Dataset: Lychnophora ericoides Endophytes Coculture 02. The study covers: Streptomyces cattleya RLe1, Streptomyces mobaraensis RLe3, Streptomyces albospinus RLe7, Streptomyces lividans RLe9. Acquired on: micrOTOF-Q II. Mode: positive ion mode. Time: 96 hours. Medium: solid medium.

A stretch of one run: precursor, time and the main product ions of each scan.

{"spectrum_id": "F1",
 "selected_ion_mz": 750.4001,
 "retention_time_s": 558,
 "masses": [653.322,693.358,694.358,695.356,709.386,710.388,711.384,712.386],
 "heights": [0.021,0.094,0.040,0.042,1.000,0.480,0.506,0.137]}

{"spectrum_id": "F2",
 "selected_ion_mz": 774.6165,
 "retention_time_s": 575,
 "masses": [226.960,704.623,706.633,707.633,708.645,772.760],
 "heights": [0.079,0.045,1.000,0.425,0.107,0.058]}

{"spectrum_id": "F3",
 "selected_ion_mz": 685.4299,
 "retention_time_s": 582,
 "masses": [282.283,648.626,666.641,667.191,667.652,681.954,685.438],
 "heights": [0.038,0.018,0.037,0.017,0.027,0.021,1.000]}

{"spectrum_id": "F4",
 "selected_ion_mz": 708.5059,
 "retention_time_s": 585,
 "masses": [383.141,439.204,495.268,496.273,551.331,552.334,607.395,608.397,663.456,664.460],
 "heights": [0.193,0.493,1.000,0.360,0.687,0.219,0.620,0.227,0.559,0.282]}

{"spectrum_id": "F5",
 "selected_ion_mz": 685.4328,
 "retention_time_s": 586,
 "masses": [282.288,685.439],
 "heights": [0.006,1.000]}

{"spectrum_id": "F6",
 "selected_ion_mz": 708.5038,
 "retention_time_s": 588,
 "masses": [383.141,439.201,495.266,496.269,551.329,552.330,607.391,608.394,663.455,664.457],
 "heights": [0.194,0.487,1.000,0.356,0.665,0.280,0.663,0.327,0.693,0.345]}

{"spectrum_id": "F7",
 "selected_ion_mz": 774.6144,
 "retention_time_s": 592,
 "masses": [226.957,704.625,706.633,707.636,708.639,728.608,770.510,770.851],
 "heights": [0.049,0.030,1.000,0.464,0.122,0.042,0.052,0.081]}

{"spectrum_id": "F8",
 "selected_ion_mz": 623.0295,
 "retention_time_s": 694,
 "masses": [331.958,351.963,393.970,413.977,415.971,475.992,477.989,540.006,558.018,623.031],
 "heights": [0.248,0.208,0.387,0.231,0.190,0.306,0.406,0.905,0.334,1.000]}
